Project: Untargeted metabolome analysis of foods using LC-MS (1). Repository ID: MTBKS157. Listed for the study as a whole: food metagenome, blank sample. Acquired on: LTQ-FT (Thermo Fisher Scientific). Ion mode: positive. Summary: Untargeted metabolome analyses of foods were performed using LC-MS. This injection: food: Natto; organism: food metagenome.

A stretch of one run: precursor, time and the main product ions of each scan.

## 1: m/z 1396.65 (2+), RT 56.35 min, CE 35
strong (>30%): 1933.437 1953.930 1971.900 1983.454
medium (5-30%): 1919.769 1960.891 1982.078
weak (<5%): 1890.286 1958.389 1996.494

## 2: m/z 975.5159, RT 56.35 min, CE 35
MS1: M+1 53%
strong (>30%): 615.323 844.417 845.464
medium (5-30%): 439.323 633.239 731.290 732.398 813.161 957.383 958.485

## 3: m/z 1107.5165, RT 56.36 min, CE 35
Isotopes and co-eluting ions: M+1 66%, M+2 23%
strong (>30%): 958.319 959.436 1089.370 1090.475
medium (5-30%): 588.234 719.423 932.323 976.384 977.419 1065.309

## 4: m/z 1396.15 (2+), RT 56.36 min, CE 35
strong (>30%): 1800.477 1920.631 1926.086 1944.246 1957.179 1962.043 1977.306 1981.714
medium (5-30%): 1849.391 1949.411

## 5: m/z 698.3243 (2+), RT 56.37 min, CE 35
strong (>30%): 566.421
medium (5-30%): 453.384 454.306 538.418 567.320 679.584 776.076 784.096 815.743 972.910

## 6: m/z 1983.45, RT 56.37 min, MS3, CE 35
strong (>30%): 1940.850
medium (5-30%): 1898.612 1920.324 1926.992 1944.045 1950.522 1951.931 1954.728 1956.395 1969.534

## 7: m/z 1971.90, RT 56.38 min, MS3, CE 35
strong (>30%): 1952.344 1958.970
medium (5-30%): 1831.328 1840.722 1861.429 1934.928 1943.573 1962.059 1965.565 1966.998

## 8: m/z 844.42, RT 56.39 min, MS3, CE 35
strong (>30%): 816.482 826.539
medium (5-30%): 370.930 632.389 668.427 688.634 713.137 715.523 729.806 783.335

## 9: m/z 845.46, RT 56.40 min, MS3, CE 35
strong (>30%): 574.612 699.308 715.986 729.610 731.474 732.511 741.138 746.611 817.205 827.735

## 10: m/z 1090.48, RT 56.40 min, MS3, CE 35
strong (>30%): 702.095 931.410 959.343 1072.589
medium (5-30%): 571.376 701.364 702.752 723.193 930.482 958.161

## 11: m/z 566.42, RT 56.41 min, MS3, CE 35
strong (>30%): 453.297
medium (5-30%): 481.510 538.618

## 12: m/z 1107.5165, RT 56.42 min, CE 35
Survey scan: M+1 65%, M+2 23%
strong (>30%): 958.663 959.434 977.447 1090.436
medium (5-30%): 719.615 737.304 949.208 988.689 1056.071 1091.549

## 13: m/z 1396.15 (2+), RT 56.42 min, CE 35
strong (>30%): 1944.585 1949.224 1964.433 1988.927 1995.071 1999.833
medium (5-30%): 1896.908 1940.253 1979.783 1991.599

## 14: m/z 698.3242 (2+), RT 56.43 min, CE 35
strong (>30%): 429.539 474.849 518.278 567.564 663.638 680.476 860.100 934.085 1120.182 1360.777

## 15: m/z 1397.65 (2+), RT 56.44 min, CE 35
strong (>30%): 1929.908 1961.436 1977.765 1994.928
medium (5-30%): 1807.053 1884.941 1915.697 1947.635 1964.418 1998.363

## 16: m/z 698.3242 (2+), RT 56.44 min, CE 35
strong (>30%): 566.335 567.314 582.579 680.526
medium (5-30%): 453.225 454.095 552.488 556.396 610.465 796.140

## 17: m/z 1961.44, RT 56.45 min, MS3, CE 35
strong (>30%): 1872.726 1935.108 1943.715
medium (5-30%): 1758.098 1881.518 1889.979 1895.251 1917.936 1954.831 1958.833

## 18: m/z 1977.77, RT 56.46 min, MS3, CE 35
strong (>30%): 1837.537 1919.750 1939.534 1959.594
medium (5-30%): 1930.844 1936.615 1944.914 1947.367 1962.120 1965.782

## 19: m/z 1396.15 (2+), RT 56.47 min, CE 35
strong (>30%): 1996.298
medium (5-30%): 1894.455 1902.181 1908.444 1929.289 1951.932 1975.710 1988.657
weak (<5%): 1919.507 1947.832

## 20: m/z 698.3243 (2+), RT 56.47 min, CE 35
strong (>30%): 566.297 679.340 680.051 801.179
medium (5-30%): 347.232 425.558 453.152 562.818 680.689 890.618

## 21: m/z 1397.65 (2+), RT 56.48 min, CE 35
strong (>30%): 1981.418
medium (5-30%): 1950.647 1972.284 1974.252 1976.266 1985.015 1995.838
weak (<5%): 1838.652 1979.974 1988.399

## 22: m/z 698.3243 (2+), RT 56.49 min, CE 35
strong (>30%): 454.126 567.321 582.516 680.493
medium (5-30%): 536.491 758.507 771.814 811.457 815.927 859.062

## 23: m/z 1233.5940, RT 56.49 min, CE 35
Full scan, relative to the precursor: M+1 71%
strong (>30%): 617.240 716.874 806.575 976.694 1063.507 1072.931 1116.705 1172.743 1205.356 1216.827

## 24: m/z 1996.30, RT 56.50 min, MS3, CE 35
strong (>30%): 1991.701 1994.506
medium (5-30%): 1873.526 1923.668 1938.361 1974.669 1979.564
weak (<5%): 1898.760 1960.710 1969.537

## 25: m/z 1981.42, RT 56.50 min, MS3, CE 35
strong (>30%): 1903.410 1959.368
medium (5-30%): 1904.778 1911.149 1920.948 1944.399 1952.488 1957.239 1976.586 1977.703

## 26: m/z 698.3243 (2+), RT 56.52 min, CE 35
strong (>30%): 426.259 476.440 567.530 680.386
medium (5-30%): 423.251 582.240 662.433 673.489 821.322 981.531

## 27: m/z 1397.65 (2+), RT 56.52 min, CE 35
strong (>30%): 1880.574 1934.767 1952.545 1958.335 1980.945 1982.809 1989.273 1993.238 1996.814 1997.837

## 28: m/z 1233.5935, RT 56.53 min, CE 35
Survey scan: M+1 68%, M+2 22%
strong (>30%): 502.457 580.388 750.853 1129.472 1145.578 1215.506
medium (5-30%): 654.384 784.959 934.713 1053.943

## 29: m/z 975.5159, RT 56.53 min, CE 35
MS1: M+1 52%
strong (>30%): 615.310 616.343 633.101 634.133 732.432 814.270 845.387 846.434 959.388
medium (5-30%): 458.299

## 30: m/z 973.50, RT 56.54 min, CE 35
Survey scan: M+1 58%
strong (>30%): 540.566 613.202 766.698 839.477 850.749 881.573 886.082 903.766 929.874 933.117

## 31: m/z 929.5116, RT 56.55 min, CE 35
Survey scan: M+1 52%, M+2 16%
strong (>30%): 675.154 685.361 728.475 748.251 840.530 875.612 911.524
medium (5-30%): 556.832 639.625 641.443

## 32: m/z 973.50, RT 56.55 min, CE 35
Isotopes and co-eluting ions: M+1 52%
strong (>30%): 437.272 512.560 595.187 613.665 652.140 729.222 826.313 866.401 889.318 947.514

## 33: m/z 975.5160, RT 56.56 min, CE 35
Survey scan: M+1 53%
strong (>30%): 616.430 845.430 846.333
medium (5-30%): 439.424 458.349 615.506 634.214 732.344 844.394 959.451

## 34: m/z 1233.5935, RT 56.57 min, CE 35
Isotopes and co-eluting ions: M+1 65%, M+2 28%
strong (>30%): 873.746 976.655 1159.889 1165.993 1189.440 1206.338 1215.614 1216.704 1217.646 1225.678

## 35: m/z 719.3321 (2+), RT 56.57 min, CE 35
strong (>30%): 587.373
medium (5-30%): 473.185 474.209 488.195 553.419 559.404 586.427 588.428 601.317 700.402

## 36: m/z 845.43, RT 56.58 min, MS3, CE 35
strong (>30%): 659.373 698.631 800.642 827.572
medium (5-30%): 268.482 299.512 482.552 716.438 757.149

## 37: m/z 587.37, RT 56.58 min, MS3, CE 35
strong (>30%): 473.198 474.263 488.146 542.376 559.440
medium (5-30%): 446.203 502.591 541.192 558.374 569.118

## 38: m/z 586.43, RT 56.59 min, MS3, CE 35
strong (>30%): 473.218 487.326 558.386
medium (5-30%): 411.117 428.531 439.154 442.597 445.208 541.503 568.304

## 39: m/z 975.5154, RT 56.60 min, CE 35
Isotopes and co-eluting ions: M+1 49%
strong (>30%): 731.287 844.371
medium (5-30%): 600.294 615.443 688.314 745.346 799.413 816.320 826.393 957.364

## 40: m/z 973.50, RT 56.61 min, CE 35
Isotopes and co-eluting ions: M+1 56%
strong (>30%): 595.177 631.248 649.180 776.467 858.230 859.983 907.037 907.693 955.035 955.839

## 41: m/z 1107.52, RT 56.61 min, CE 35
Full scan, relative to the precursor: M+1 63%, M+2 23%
strong (>30%): 958.369 1089.493
medium (5-30%): 472.030 689.625 903.673 932.295 941.371 962.286 976.312 991.880

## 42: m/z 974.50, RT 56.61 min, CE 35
strong (>30%): 823.111 883.424 896.491 915.587 951.710 954.038
medium (5-30%): 601.657 861.241 912.525 930.765

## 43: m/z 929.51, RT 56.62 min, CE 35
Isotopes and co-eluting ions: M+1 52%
strong (>30%): 581.455 599.311 669.640 745.928 833.350 879.135
medium (5-30%): 441.344 473.188 764.745 796.340

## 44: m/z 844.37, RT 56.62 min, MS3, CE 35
strong (>30%): 715.556 745.329 816.531 826.542
medium (5-30%): 688.300 742.266 768.414 799.397 800.671 825.919

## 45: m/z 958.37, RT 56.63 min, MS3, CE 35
strong (>30%): 309.010 570.297
medium (5-30%): 882.725

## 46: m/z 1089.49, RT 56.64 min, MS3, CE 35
strong (>30%): 708.615 877.479 1044.836 1049.293 1072.720 1074.717

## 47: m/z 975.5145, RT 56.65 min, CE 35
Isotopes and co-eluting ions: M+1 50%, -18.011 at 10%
strong (>30%): 844.396
medium (5-30%): 600.327 731.265 745.509 748.517 816.242 826.599 957.496
weak (<5%): 703.397 939.640

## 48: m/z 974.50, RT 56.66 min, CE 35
strong (>30%): 521.412 615.417 657.471 823.646 886.699 901.002 907.847 937.830 949.605 956.870

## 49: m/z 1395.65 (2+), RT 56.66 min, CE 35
strong (>30%): 1949.463 1961.572 1977.679 1982.495 1994.875 1996.450
medium (5-30%): 1878.513 1987.099 1990.178 1997.346

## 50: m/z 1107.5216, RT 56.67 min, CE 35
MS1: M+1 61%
strong (>30%): 483.544 588.368 596.212 689.663 890.225 991.691 1022.342 1062.884 1088.529 1089.588

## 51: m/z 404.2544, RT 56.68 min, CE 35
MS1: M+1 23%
strong (>30%): 287.137
medium (5-30%): 259.209
weak (<5%): 291.260 386.244

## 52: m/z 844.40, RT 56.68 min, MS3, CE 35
strong (>30%): 715.426 745.289 799.477 816.366 826.331
medium (5-30%): 658.302 674.330 688.428 742.273 800.497

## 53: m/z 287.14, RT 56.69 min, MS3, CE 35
strong (>30%): 259.134

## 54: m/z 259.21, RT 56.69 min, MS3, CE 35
strong (>30%): 146.046 188.127 230.976
medium (5-30%): 112.120

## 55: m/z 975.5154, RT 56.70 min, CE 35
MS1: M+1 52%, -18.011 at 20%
strong (>30%): 731.233 844.378
medium (5-30%): 658.413 748.286 816.502 826.555 957.568
weak (<5%): 600.233 688.240 939.578

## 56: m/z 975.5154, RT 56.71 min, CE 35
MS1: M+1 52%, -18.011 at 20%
strong (>30%): 731.342 844.373 845.426
medium (5-30%): 600.338 732.488 816.305 817.362 826.448 957.414 958.468

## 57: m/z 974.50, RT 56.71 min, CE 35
strong (>30%): 528.509 727.673 761.087 855.508 857.739 899.867 903.949 911.622 936.097 956.535

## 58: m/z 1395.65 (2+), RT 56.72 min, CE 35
strong (>30%): 1993.516 1995.872
medium (5-30%): 1901.280 1952.165 1973.082 1975.744 1976.642 1982.716 1997.467 1998.484

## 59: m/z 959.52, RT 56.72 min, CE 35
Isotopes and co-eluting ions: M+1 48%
strong (>30%): 542.313 550.423 669.152 828.555 843.519 893.875 922.784 939.898 941.164 944.152

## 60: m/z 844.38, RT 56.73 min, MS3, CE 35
strong (>30%): 715.286 816.434 826.423
medium (5-30%): 658.377 688.401 741.911 742.592 745.403 799.479 800.546
